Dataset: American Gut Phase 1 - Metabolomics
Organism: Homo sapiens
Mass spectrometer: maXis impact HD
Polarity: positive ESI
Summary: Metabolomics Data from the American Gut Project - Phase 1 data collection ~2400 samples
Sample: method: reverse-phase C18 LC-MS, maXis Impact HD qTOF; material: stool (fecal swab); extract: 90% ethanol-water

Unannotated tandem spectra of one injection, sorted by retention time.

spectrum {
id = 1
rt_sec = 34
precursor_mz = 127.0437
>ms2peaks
Ion at 81.033, int. 25
Ion at 84.961, int. 100
Ion at 85.963, int. 21
Ion at 104.013, int. 22
Ion at 109.045, int. 28
Ion at 110.022, int. 22
Ion at 116.971, int. 18
Ion at 120.979, int. 19
}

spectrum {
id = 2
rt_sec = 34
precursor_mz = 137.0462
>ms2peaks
Ion at 110.037, int. 7
Ion at 137.047, int. 100
}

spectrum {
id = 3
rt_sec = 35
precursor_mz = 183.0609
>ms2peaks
Ion at 87.047, int. 11
Ion at 97.969, int. 42
Ion at 103.041, int. 28
Ion at 107.951, int. 10
Ion at 113.964, int. 17
Ion at 131.975, int. 11
Ion at 141.961, int. 61
Ion at 158.973, int. 12
Ion at 159.970, int. 70
Ion at 164.071, int. 11
Ion at 165.073, int. 10
Ion at 170.043, int. 12
Ion at 177.982, int. 14
Ion at 183.061, int. 100
}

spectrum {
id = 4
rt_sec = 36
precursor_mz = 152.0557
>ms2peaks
Ion at 89.061, int. 100
Ion at 90.062, int. 10
Ion at 92.056, int. 7
Ion at 100.023, int. 9
Ion at 108.908, int. 11
Ion at 122.080, int. 15
Ion at 129.020, int. 15
Ion at 130.014, int. 9
Ion at 133.024, int. 9
Ion at 135.008, int. 9
Ion at 135.035, int. 14
Ion at 136.986, int. 11
Ion at 140.040, int. 10
Ion at 152.058, int. 59
}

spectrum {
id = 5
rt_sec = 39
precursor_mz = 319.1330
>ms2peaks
Ion at 82.067, int. 5
Ion at 113.955, int. 5
Ion at 157.015, int. 8
Ion at 159.065, int. 5
Ion at 195.028, int. 6
Ion at 207.040, int. 8
Ion at 240.083, int. 7
Ion at 267.860, int. 7
Ion at 270.053, int. 5
Ion at 274.093, int. 5
Ion at 292.303, int. 8
Ion at 306.049, int. 7
Ion at 308.897, int. 5
Ion at 319.137, int. 100
}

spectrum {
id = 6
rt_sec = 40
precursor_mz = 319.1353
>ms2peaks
Ion at 84.079, int. 7
Ion at 145.049, int. 8
Ion at 149.134, int. 5
Ion at 157.016, int. 6
Ion at 169.138, int. 6
Ion at 173.076, int. 6
Ion at 183.010, int. 6
Ion at 214.108, int. 6
Ion at 215.125, int. 9
Ion at 226.015, int. 6
Ion at 245.060, int. 6
Ion at 299.082, int. 7
Ion at 313.883, int. 6
Ion at 319.137, int. 100
}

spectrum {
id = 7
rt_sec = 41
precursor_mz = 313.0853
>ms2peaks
Ion at 133.084, int. 59
Ion at 145.072, int. 49
Ion at 169.980, int. 53
Ion at 179.061, int. 100
Ion at 198.971, int. 61
Ion at 208.019, int. 67
Ion at 255.031, int. 55
Ion at 262.934, int. 57
Ion at 279.092, int. 65
Ion at 279.229, int. 53
Ion at 280.086, int. 61
Ion at 284.030, int. 55
Ion at 289.926, int. 65
Ion at 293.041, int. 67
}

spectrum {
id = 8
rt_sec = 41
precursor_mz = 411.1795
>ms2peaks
Ion at 118.065, int. 7
Ion at 121.039, int. 11
Ion at 229.095, int. 6
Ion at 265.136, int. 8
Ion at 281.078, int. 14
Ion at 296.105, int. 6
Ion at 314.225, int. 10
Ion at 316.018, int. 8
Ion at 360.950, int. 6
Ion at 365.203, int. 6
Ion at 387.011, int. 6
Ion at 396.076, int. 9
Ion at 409.236, int. 6
Ion at 411.183, int. 100
}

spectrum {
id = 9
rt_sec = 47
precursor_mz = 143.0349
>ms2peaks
Ion at 84.960, int. 5
Ion at 90.947, int. 4
Ion at 97.028, int. 9
Ion at 97.968, int. 10
Ion at 109.066, int. 4
Ion at 113.963, int. 24
Ion at 115.072, int. 4
Ion at 116.962, int. 5
Ion at 116.980, int. 5
Ion at 125.022, int. 100
Ion at 125.967, int. 5
Ion at 126.026, int. 10
Ion at 131.973, int. 15
Ion at 143.034, int. 21
}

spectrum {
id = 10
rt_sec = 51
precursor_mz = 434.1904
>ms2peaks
Ion at 128.090, int. 9
Ion at 140.071, int. 8
Ion at 159.059, int. 11
Ion at 173.116, int. 8
Ion at 183.024, int. 9
Ion at 201.069, int. 17
Ion at 269.078, int. 8
Ion at 292.939, int. 8
Ion at 304.842, int. 11
Ion at 306.130, int. 10
Ion at 323.159, int. 10
Ion at 383.051, int. 9
Ion at 394.017, int. 9
Ion at 434.191, int. 100
}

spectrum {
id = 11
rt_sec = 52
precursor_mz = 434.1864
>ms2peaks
Ion at 98.035, int. 10
Ion at 120.080, int. 10
Ion at 217.102, int. 11
Ion at 235.048, int. 12
Ion at 240.163, int. 11
Ion at 247.051, int. 11
Ion at 273.116, int. 11
Ion at 297.145, int. 9
Ion at 306.122, int. 11
Ion at 319.853, int. 10
Ion at 347.041, int. 9
Ion at 415.991, int. 11
Ion at 431.178, int. 10
Ion at 434.190, int. 100
}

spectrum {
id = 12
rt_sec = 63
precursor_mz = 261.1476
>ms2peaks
Ion at 84.049, int. 15
Ion at 86.091, int. 16
Ion at 129.068, int. 24
Ion at 132.099, int. 36
Ion at 147.111, int. 18
Ion at 156.986, int. 15
Ion at 197.128, int. 71
Ion at 227.066, int. 16
Ion at 242.149, int. 53
Ion at 243.086, int. 16
Ion at 243.108, int. 13
Ion at 243.135, int. 100
Ion at 244.106, int. 16
Ion at 244.135, int. 25
}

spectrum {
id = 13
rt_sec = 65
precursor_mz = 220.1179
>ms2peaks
Ion at 78.018, int. 7
Ion at 83.052, int. 7
Ion at 134.940, int. 7
Ion at 173.996, int. 11
Ion at 174.900, int. 8
Ion at 178.124, int. 9
Ion at 178.986, int. 7
Ion at 181.937, int. 13
Ion at 201.112, int. 7
Ion at 201.161, int. 8
Ion at 202.105, int. 12
Ion at 204.026, int. 9
Ion at 205.201, int. 14
Ion at 220.120, int. 100
}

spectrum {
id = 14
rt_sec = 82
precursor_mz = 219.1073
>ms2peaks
Ion at 87.045, int. 15
Ion at 131.026, int. 12
Ion at 178.944, int. 19
Ion at 179.114, int. 20
Ion at 181.929, int. 11
Ion at 196.921, int. 15
Ion at 201.109, int. 14
Ion at 217.100, int. 90
Ion at 219.108, int. 100
}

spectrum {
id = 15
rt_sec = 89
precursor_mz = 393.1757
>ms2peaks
Ion at 136.039, int. 6
Ion at 164.048, int. 7
Ion at 177.059, int. 11
Ion at 189.051, int. 9
Ion at 191.056, int. 6
Ion at 227.212, int. 6
Ion at 232.985, int. 5
Ion at 264.020, int. 6
Ion at 321.020, int. 7
Ion at 328.165, int. 7
Ion at 339.053, int. 5
Ion at 342.117, int. 7
Ion at 357.075, int. 7
Ion at 393.170, int. 100
}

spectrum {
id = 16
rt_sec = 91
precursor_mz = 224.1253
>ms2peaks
Ion at 120.083, int. 65
Ion at 121.031, int. 72
Ion at 136.927, int. 28
Ion at 140.064, int. 25
Ion at 142.961, int. 29
Ion at 144.019, int. 34
Ion at 147.113, int. 29
Ion at 159.970, int. 23
Ion at 165.055, int. 100
Ion at 177.014, int. 25
Ion at 179.000, int. 26
Ion at 201.930, int. 26
Ion at 208.089, int. 36
Ion at 213.013, int. 24
}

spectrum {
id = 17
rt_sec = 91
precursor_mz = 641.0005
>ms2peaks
Ion at 160.035, int. 42
Ion at 299.827, int. 47
Ion at 319.207, int. 52
Ion at 329.961, int. 42
Ion at 351.151, int. 63
Ion at 501.968, int. 67
Ion at 563.058, int. 48
Ion at 579.886, int. 43
Ion at 586.908, int. 42
Ion at 593.923, int. 50
Ion at 602.024, int. 60
Ion at 603.039, int. 47
Ion at 611.189, int. 42
Ion at 641.007, int. 100
}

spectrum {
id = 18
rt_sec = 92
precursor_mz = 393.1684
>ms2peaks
Ion at 111.072, int. 58
Ion at 139.114, int. 44
Ion at 166.053, int. 100
Ion at 167.031, int. 46
Ion at 177.044, int. 54
Ion at 209.083, int. 60
Ion at 248.149, int. 44
Ion at 260.869, int. 67
Ion at 290.925, int. 46
Ion at 307.188, int. 63
Ion at 327.156, int. 58
Ion at 347.188, int. 60
Ion at 355.014, int. 60
Ion at 373.107, int. 46
}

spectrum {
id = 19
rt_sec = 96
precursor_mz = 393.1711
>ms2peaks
Ion at 199.005, int. 4
Ion at 210.938, int. 9
Ion at 210.993, int. 6
Ion at 283.104, int. 6
Ion at 292.966, int. 7
Ion at 326.849, int. 6
Ion at 329.176, int. 7
Ion at 338.954, int. 5
Ion at 342.079, int. 6
Ion at 344.980, int. 6
Ion at 358.111, int. 7
Ion at 364.107, int. 7
Ion at 372.854, int. 6
Ion at 393.170, int. 100
}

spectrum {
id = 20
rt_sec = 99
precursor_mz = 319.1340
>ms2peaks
Ion at 88.041, int. 12
Ion at 102.050, int. 9
Ion at 133.086, int. 10
Ion at 221.053, int. 10
Ion at 228.029, int. 10
Ion at 271.150, int. 11
Ion at 273.886, int. 9
Ion at 275.066, int. 9
Ion at 285.062, int. 11
Ion at 285.910, int. 10
Ion at 296.915, int. 9
Ion at 299.058, int. 9
Ion at 300.262, int. 10
Ion at 319.137, int. 100
}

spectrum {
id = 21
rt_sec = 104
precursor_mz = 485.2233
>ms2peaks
Ion at 172.071, int. 9
Ion at 209.061, int. 11
Ion at 216.929, int. 7
Ion at 235.044, int. 7
Ion at 246.895, int. 11
Ion at 308.095, int. 8
Ion at 347.114, int. 10
Ion at 414.106, int. 10
Ion at 418.793, int. 7
Ion at 443.255, int. 9
Ion at 450.175, int. 7
Ion at 454.115, int. 10
Ion at 463.159, int. 9
Ion at 485.225, int. 100
}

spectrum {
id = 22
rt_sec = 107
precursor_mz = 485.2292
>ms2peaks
Ion at 136.063, int. 58
Ion at 175.030, int. 60
Ion at 188.058, int. 100
Ion at 188.112, int. 56
Ion at 197.068, int. 60
Ion at 226.122, int. 62
Ion at 298.717, int. 56
Ion at 321.106, int. 65
Ion at 337.969, int. 53
Ion at 356.966, int. 55
Ion at 387.011, int. 71
Ion at 460.209, int. 55
Ion at 469.132, int. 56
Ion at 483.364, int. 67
}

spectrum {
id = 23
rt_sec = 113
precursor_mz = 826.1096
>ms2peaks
Ion at 131.044, int. 12
Ion at 160.982, int. 10
Ion at 188.069, int. 45
Ion at 202.975, int. 10
Ion at 205.098, int. 27
Ion at 265.946, int. 13
Ion at 279.078, int. 9
Ion at 413.979, int. 12
Ion at 622.033, int. 100
Ion at 625.056, int. 10
Ion at 644.016, int. 10
Ion at 675.158, int. 10
Ion at 687.409, int. 11
Ion at 741.818, int. 10
}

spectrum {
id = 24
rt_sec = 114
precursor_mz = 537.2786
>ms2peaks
Ion at 131.072, int. 14
Ion at 149.082, int. 17
Ion at 162.010, int. 9
Ion at 163.037, int. 11
Ion at 169.057, int. 12
Ion at 205.071, int. 10
Ion at 205.102, int. 10
Ion at 223.117, int. 18
Ion at 322.983, int. 9
Ion at 389.200, int. 9
Ion at 427.806, int. 10
Ion at 448.255, int. 9
Ion at 507.942, int. 12
Ion at 537.278, int. 100
}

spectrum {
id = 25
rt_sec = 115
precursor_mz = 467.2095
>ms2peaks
Ion at 132.077, int. 3
Ion at 162.920, int. 3
Ion at 188.054, int. 3
Ion at 223.104, int. 3
Ion at 262.138, int. 2
Ion at 323.105, int. 3
Ion at 329.173, int. 2
Ion at 374.080, int. 2
Ion at 403.004, int. 5
Ion at 407.256, int. 3
Ion at 439.771, int. 3
Ion at 464.193, int. 6
Ion at 465.219, int. 3
Ion at 467.209, int. 100
}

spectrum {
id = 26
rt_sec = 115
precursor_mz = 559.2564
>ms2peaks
Ion at 162.081, int. 3
Ion at 184.097, int. 3
Ion at 197.997, int. 3
Ion at 251.106, int. 5
Ion at 359.087, int. 8
Ion at 445.270, int. 4
Ion at 477.116, int. 4
Ion at 491.088, int. 3
Ion at 539.249, int. 3
Ion at 542.167, int. 3
Ion at 556.236, int. 6
Ion at 557.083, int. 3
Ion at 557.253, int. 4
Ion at 559.256, int. 100
}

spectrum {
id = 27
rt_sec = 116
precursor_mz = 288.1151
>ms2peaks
Ion at 112.991, int. 11
Ion at 124.044, int. 10
Ion at 161.078, int. 10
Ion at 169.055, int. 10
Ion at 187.075, int. 10
Ion at 205.075, int. 33
Ion at 217.072, int. 11
Ion at 217.110, int. 9
Ion at 220.985, int. 12
Ion at 241.052, int. 11
Ion at 242.089, int. 29
Ion at 244.050, int. 10
Ion at 281.157, int. 12
Ion at 288.116, int. 100
}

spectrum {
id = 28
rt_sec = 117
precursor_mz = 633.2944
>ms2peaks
Ion at 167.958, int. 5
Ion at 202.032, int. 5
Ion at 270.104, int. 5
Ion at 298.100, int. 5
Ion at 325.132, int. 13
Ion at 360.008, int. 5
Ion at 384.668, int. 7
Ion at 393.182, int. 8
Ion at 408.038, int. 5
Ion at 509.568, int. 9
Ion at 542.069, int. 5
Ion at 570.093, int. 5
Ion at 594.215, int. 5
Ion at 633.296, int. 100
}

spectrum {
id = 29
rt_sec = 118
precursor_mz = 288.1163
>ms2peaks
Ion at 101.060, int. 12
Ion at 134.096, int. 10
Ion at 140.038, int. 11
Ion at 143.117, int. 15
Ion at 158.088, int. 12
Ion at 168.058, int. 18
Ion at 174.949, int. 10
Ion at 197.121, int. 11
Ion at 205.073, int. 14
Ion at 247.076, int. 10
Ion at 275.117, int. 14
Ion at 280.157, int. 10
Ion at 286.154, int. 11
Ion at 288.116, int. 100
}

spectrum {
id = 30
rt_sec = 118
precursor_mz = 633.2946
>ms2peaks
Ion at 132.101, int. 3
Ion at 182.017, int. 3
Ion at 215.136, int. 3
Ion at 238.044, int. 3
Ion at 244.042, int. 4
Ion at 325.133, int. 10
Ion at 367.209, int. 3
Ion at 397.080, int. 4
Ion at 404.145, int. 3
Ion at 471.575, int. 3
Ion at 534.196, int. 4
Ion at 553.698, int. 3
Ion at 631.265, int. 5
Ion at 633.293, int. 100
}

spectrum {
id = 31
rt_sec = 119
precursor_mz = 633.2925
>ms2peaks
Ion at 292.079, int. 5
Ion at 315.054, int. 4
Ion at 325.076, int. 5
Ion at 325.135, int. 14
Ion at 343.056, int. 5
Ion at 368.167, int. 4
Ion at 378.943, int. 6
Ion at 379.029, int. 5
Ion at 445.487, int. 5
Ion at 545.730, int. 5
Ion at 587.236, int. 4
Ion at 602.989, int. 5
Ion at 630.194, int. 6
Ion at 633.295, int. 100
}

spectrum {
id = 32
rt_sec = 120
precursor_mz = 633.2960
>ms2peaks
Ion at 168.055, int. 2
Ion at 210.094, int. 3
Ion at 213.991, int. 4
Ion at 235.070, int. 2
Ion at 307.072, int. 2
Ion at 325.131, int. 13
Ion at 451.026, int. 3
Ion at 534.108, int. 3
Ion at 542.140, int. 4
Ion at 604.132, int. 2
Ion at 617.469, int. 2
Ion at 617.806, int. 2
Ion at 631.255, int. 3
Ion at 633.295, int. 100
}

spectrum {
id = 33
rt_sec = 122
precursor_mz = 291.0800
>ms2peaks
Ion at 125.024, int. 11
Ion at 133.018, int. 22
Ion at 136.076, int. 10
Ion at 143.105, int. 11
Ion at 151.075, int. 13
Ion at 159.078, int. 12
Ion at 168.050, int. 11
Ion at 178.998, int. 22
Ion at 189.129, int. 13
Ion at 199.034, int. 12
Ion at 252.108, int. 17
Ion at 289.091, int. 100
Ion at 289.201, int. 13
Ion at 291.082, int. 81
}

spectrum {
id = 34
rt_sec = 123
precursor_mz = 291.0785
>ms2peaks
Ion at 91.071, int. 7
Ion at 139.051, int. 8
Ion at 147.041, int. 8
Ion at 165.080, int. 7
Ion at 167.079, int. 6
Ion at 172.051, int. 6
Ion at 218.865, int. 6
Ion at 227.208, int. 8
Ion at 231.109, int. 6
Ion at 244.093, int. 6
Ion at 247.101, int. 6
Ion at 262.329, int. 6
Ion at 272.168, int. 6
Ion at 289.089, int. 100
}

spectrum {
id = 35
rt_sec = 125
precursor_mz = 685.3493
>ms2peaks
Ion at 149.078, int. 18
Ion at 167.102, int. 8
Ion at 180.067, int. 11
Ion at 223.115, int. 20
Ion at 242.094, int. 13
Ion at 267.049, int. 11
Ion at 295.045, int. 11
Ion at 375.972, int. 10
Ion at 380.008, int. 9
Ion at 395.168, int. 13
Ion at 405.004, int. 9
Ion at 503.108, int. 12
Ion at 622.033, int. 12
Ion at 685.348, int. 100
}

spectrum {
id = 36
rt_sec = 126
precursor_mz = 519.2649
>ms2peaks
Ion at 131.070, int. 19
Ion at 149.081, int. 34
Ion at 168.055, int. 10
Ion at 205.110, int. 11
Ion at 245.016, int. 10
Ion at 338.955, int. 12
Ion at 358.014, int. 13
Ion at 417.046, int. 11
Ion at 457.136, int. 11
Ion at 471.191, int. 11
Ion at 483.168, int. 13
Ion at 504.256, int. 12
Ion at 509.190, int. 14
Ion at 519.265, int. 100
}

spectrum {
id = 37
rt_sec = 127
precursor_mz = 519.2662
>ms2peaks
Ion at 87.045, int. 11
Ion at 131.070, int. 20
Ion at 201.926, int. 11
Ion at 205.107, int. 11
Ion at 223.115, int. 11
Ion at 231.051, int. 10
Ion at 256.097, int. 12
Ion at 261.129, int. 14
Ion at 297.151, int. 19
Ion at 309.007, int. 10
Ion at 336.024, int. 10
Ion at 432.156, int. 12
Ion at 517.260, int. 12
Ion at 519.262, int. 100
}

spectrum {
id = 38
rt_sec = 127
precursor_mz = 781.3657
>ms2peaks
Ion at 181.163, int. 5
Ion at 287.053, int. 5
Ion at 359.167, int. 4
Ion at 364.182, int. 5
Ion at 399.172, int. 4
Ion at 399.674, int. 4
Ion at 438.019, int. 4
Ion at 445.461, int. 6
Ion at 496.021, int. 4
Ion at 533.256, int. 4
Ion at 601.262, int. 4
Ion at 669.785, int. 7
Ion at 730.579, int. 5
Ion at 781.366, int. 100
}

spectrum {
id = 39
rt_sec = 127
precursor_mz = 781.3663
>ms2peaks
Ion at 270.058, int. 3
Ion at 366.664, int. 4
Ion at 378.938, int. 6
Ion at 437.188, int. 3
Ion at 450.081, int. 3
Ion at 459.440, int. 3
Ion at 498.507, int. 6
Ion at 541.237, int. 3
Ion at 542.040, int. 5
Ion at 547.330, int. 4
Ion at 622.055, int. 5
Ion at 739.247, int. 3
Ion at 779.349, int. 8
Ion at 781.366, int. 100
}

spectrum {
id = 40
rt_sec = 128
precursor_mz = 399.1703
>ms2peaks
Ion at 151.951, int. 7
Ion at 170.034, int. 10
Ion at 192.109, int. 7
Ion at 230.107, int. 8
Ion at 239.177, int. 8
Ion at 245.942, int. 8
Ion at 263.034, int. 8
Ion at 263.133, int. 9
Ion at 270.104, int. 8
Ion at 373.086, int. 9
Ion at 392.112, int. 8
Ion at 397.114, int. 15
Ion at 397.153, int. 15
Ion at 399.170, int. 100
}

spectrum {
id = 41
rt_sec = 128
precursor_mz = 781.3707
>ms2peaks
Ion at 189.090, int. 5
Ion at 228.038, int. 4
Ion at 235.090, int. 4
Ion at 330.026, int. 5
Ion at 377.046, int. 5
Ion at 402.057, int. 6
Ion at 418.046, int. 5
Ion at 420.518, int. 4
Ion at 564.179, int. 4
Ion at 569.083, int. 4
Ion at 615.276, int. 5
Ion at 690.236, int. 4
Ion at 779.352, int. 4
Ion at 781.365, int. 100
}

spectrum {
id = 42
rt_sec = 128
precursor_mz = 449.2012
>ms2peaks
Ion at 159.093, int. 6
Ion at 162.100, int. 6
Ion at 197.119, int. 7
Ion at 215.105, int. 8
Ion at 222.038, int. 6
Ion at 246.117, int. 7
Ion at 255.015, int. 7
Ion at 266.130, int. 6
Ion at 278.024, int. 6
Ion at 299.115, int. 8
Ion at 312.017, int. 6
Ion at 363.179, int. 6
Ion at 376.082, int. 6
Ion at 449.199, int. 100
}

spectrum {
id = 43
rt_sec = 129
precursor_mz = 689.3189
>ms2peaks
Ion at 127.951, int. 2
Ion at 321.136, int. 3
Ion at 330.159, int. 3
Ion at 339.031, int. 3
Ion at 374.092, int. 3
Ion at 399.176, int. 3
Ion at 513.228, int. 3
Ion at 548.866, int. 3
Ion at 565.188, int. 3
Ion at 620.126, int. 3
Ion at 670.475, int. 3
Ion at 685.014, int. 3
Ion at 686.357, int. 5
Ion at 689.321, int. 100
}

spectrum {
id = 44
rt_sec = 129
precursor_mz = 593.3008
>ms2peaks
Ion at 149.079, int. 20
Ion at 177.121, int. 12
Ion at 218.049, int. 10
Ion at 241.900, int. 10
Ion at 258.109, int. 10
Ion at 262.065, int. 10
Ion at 270.787, int. 12
Ion at 340.050, int. 9
Ion at 415.130, int. 11
Ion at 426.132, int. 10
Ion at 493.202, int. 11
Ion at 499.102, int. 12
Ion at 558.221, int. 13
Ion at 593.305, int. 100
}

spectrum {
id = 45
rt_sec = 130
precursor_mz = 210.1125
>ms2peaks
Ion at 83.059, int. 7
Ion at 86.094, int. 7
Ion at 109.075, int. 7
Ion at 137.056, int. 8
Ion at 146.028, int. 7
Ion at 168.062, int. 6
Ion at 175.084, int. 9
Ion at 193.031, int. 7
Ion at 194.082, int. 10
Ion at 194.111, int. 7
Ion at 196.124, int. 11
Ion at 210.110, int. 100
}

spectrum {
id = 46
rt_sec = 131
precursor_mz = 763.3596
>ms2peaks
Ion at 121.032, int. 6
Ion at 140.075, int. 8
Ion at 418.146, int. 5
Ion at 447.278, int. 5
Ion at 456.108, int. 8
Ion at 540.295, int. 8
Ion at 584.007, int. 5
Ion at 635.124, int. 6
Ion at 651.019, int. 8
Ion at 653.154, int. 5
Ion at 695.978, int. 6
Ion at 759.393, int. 12
Ion at 760.388, int. 10
Ion at 763.356, int. 100
}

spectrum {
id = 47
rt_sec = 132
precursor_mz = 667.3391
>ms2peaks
Ion at 129.055, int. 84
Ion at 131.070, int. 100
Ion at 137.045, int. 38
Ion at 149.075, int. 76
Ion at 165.032, int. 39
Ion at 180.079, int. 37
Ion at 275.882, int. 37
Ion at 319.928, int. 44
Ion at 335.104, int. 36
Ion at 353.147, int. 42
Ion at 622.031, int. 100
Ion at 623.047, int. 35
Ion at 631.250, int. 46
Ion at 653.707, int. 39
}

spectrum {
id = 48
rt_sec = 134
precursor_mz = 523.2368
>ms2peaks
Ion at 131.072, int. 11
Ion at 143.118, int. 7
Ion at 167.078, int. 12
Ion at 246.061, int. 5
Ion at 283.015, int. 6
Ion at 342.097, int. 5
Ion at 351.138, int. 5
Ion at 368.194, int. 5
Ion at 379.120, int. 11
Ion at 382.137, int. 5
Ion at 405.970, int. 5
Ion at 459.301, int. 5
Ion at 504.198, int. 5
Ion at 523.237, int. 100
}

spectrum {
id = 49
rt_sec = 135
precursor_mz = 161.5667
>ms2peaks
Ion at 100.990, int. 10
Ion at 113.042, int. 19
Ion at 117.041, int. 13
Ion at 119.945, int. 12
Ion at 124.991, int. 9
Ion at 125.038, int. 12
Ion at 126.045, int. 75
Ion at 135.050, int. 23
Ion at 139.030, int. 14
Ion at 139.052, int. 100
Ion at 141.052, int. 15
Ion at 143.004, int. 8
Ion at 145.016, int. 10
Ion at 148.058, int. 80
}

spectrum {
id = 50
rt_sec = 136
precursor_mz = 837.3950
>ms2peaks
Ion at 116.070, int. 4
Ion at 213.067, int. 4
Ion at 341.026, int. 4
Ion at 377.179, int. 4
Ion at 399.025, int. 4
Ion at 464.533, int. 3
Ion at 467.121, int. 3
Ion at 484.178, int. 3
Ion at 492.596, int. 4
Ion at 549.118, int. 3
Ion at 572.738, int. 4
Ion at 681.232, int. 4
Ion at 816.406, int. 4
Ion at 837.393, int. 100
}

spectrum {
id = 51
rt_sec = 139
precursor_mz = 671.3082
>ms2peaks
Ion at 131.068, int. 11
Ion at 219.991, int. 8
Ion at 229.159, int. 9
Ion at 335.103, int. 10
Ion at 411.271, int. 8
Ion at 431.196, int. 11
Ion at 441.981, int. 9
Ion at 468.151, int. 12
Ion at 486.901, int. 8
Ion at 521.214, int. 7
Ion at 539.194, int. 9
Ion at 550.502, int. 9
Ion at 622.027, int. 9
Ion at 671.306, int. 100
}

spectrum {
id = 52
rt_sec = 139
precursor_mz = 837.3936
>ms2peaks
Ion at 175.038, int. 5
Ion at 188.104, int. 6
Ion at 263.031, int. 6
Ion at 299.119, int. 5
Ion at 373.945, int. 5
Ion at 452.267, int. 5
Ion at 534.592, int. 6
Ion at 644.220, int. 5
Ion at 665.214, int. 5
Ion at 785.628, int. 5
Ion at 792.064, int. 5
Ion at 835.368, int. 7
Ion at 835.423, int. 6
Ion at 837.400, int. 100
}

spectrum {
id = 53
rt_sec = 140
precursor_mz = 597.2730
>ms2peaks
Ion at 156.072, int. 3
Ion at 167.077, int. 5
Ion at 218.089, int. 3
Ion at 231.110, int. 4
Ion at 256.035, int. 4
Ion at 285.151, int. 3
Ion at 327.081, int. 3
Ion at 397.211, int. 3
Ion at 476.974, int. 4
Ion at 512.213, int. 4
Ion at 579.212, int. 4
Ion at 590.802, int. 3
Ion at 595.218, int. 6
Ion at 597.274, int. 100
}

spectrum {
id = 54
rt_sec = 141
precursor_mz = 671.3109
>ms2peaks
Ion at 184.068, int. 4
Ion at 246.182, int. 3
Ion at 270.191, int. 4
Ion at 354.060, int. 4
Ion at 365.010, int. 4
Ion at 372.167, int. 4
Ion at 391.099, int. 4
Ion at 420.160, int. 4
Ion at 531.700, int. 5
Ion at 580.801, int. 4
Ion at 600.907, int. 5
Ion at 623.022, int. 4
Ion at 635.150, int. 4
Ion at 671.307, int. 100
}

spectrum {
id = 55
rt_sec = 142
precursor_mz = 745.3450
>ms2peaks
Ion at 120.088, int. 5
Ion at 369.710, int. 5
Ion at 381.260, int. 15
Ion at 456.089, int. 7
Ion at 491.073, int. 5
Ion at 549.063, int. 6
Ion at 554.237, int. 6
Ion at 582.209, int. 6
Ion at 588.963, int. 6
Ion at 589.108, int. 5
Ion at 641.550, int. 6
Ion at 738.697, int. 6
Ion at 742.270, int. 9
Ion at 745.341, int. 100
}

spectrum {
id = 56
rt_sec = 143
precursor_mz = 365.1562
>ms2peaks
Ion at 140.068, int. 2
Ion at 190.069, int. 2
Ion at 221.073, int. 2
Ion at 275.104, int. 2
Ion at 319.136, int. 6
Ion at 363.097, int. 2
Ion at 363.162, int. 74
Ion at 365.157, int. 100
}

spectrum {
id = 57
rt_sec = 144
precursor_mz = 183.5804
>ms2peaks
Ion at 97.968, int. 13
Ion at 119.001, int. 13
Ion at 119.087, int. 5
Ion at 126.045, int. 6
Ion at 139.050, int. 40
Ion at 141.958, int. 38
Ion at 145.020, int. 14
Ion at 147.080, int. 6
Ion at 148.061, int. 8
Ion at 159.973, int. 9
Ion at 161.066, int. 100
Ion at 163.030, int. 17
Ion at 177.044, int. 8
Ion at 181.038, int. 6
}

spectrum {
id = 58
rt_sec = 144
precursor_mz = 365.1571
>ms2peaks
Ion at 305.156, int. 6
Ion at 363.163, int. 100
Ion at 365.157, int. 74
}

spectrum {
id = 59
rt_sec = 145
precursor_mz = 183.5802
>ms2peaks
Ion at 97.968, int. 10
Ion at 112.956, int. 4
Ion at 124.939, int. 6
Ion at 126.042, int. 25
Ion at 126.065, int. 5
Ion at 138.974, int. 7
Ion at 139.051, int. 40
Ion at 148.058, int. 23
Ion at 149.050, int. 5
Ion at 149.982, int. 4
Ion at 159.968, int. 9
Ion at 161.065, int. 100
Ion at 162.066, int. 7
Ion at 163.028, int. 10
}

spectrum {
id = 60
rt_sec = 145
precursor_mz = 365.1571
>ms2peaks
Ion at 305.158, int. 10
Ion at 306.157, int. 3
Ion at 363.163, int. 100
Ion at 365.159, int. 20
}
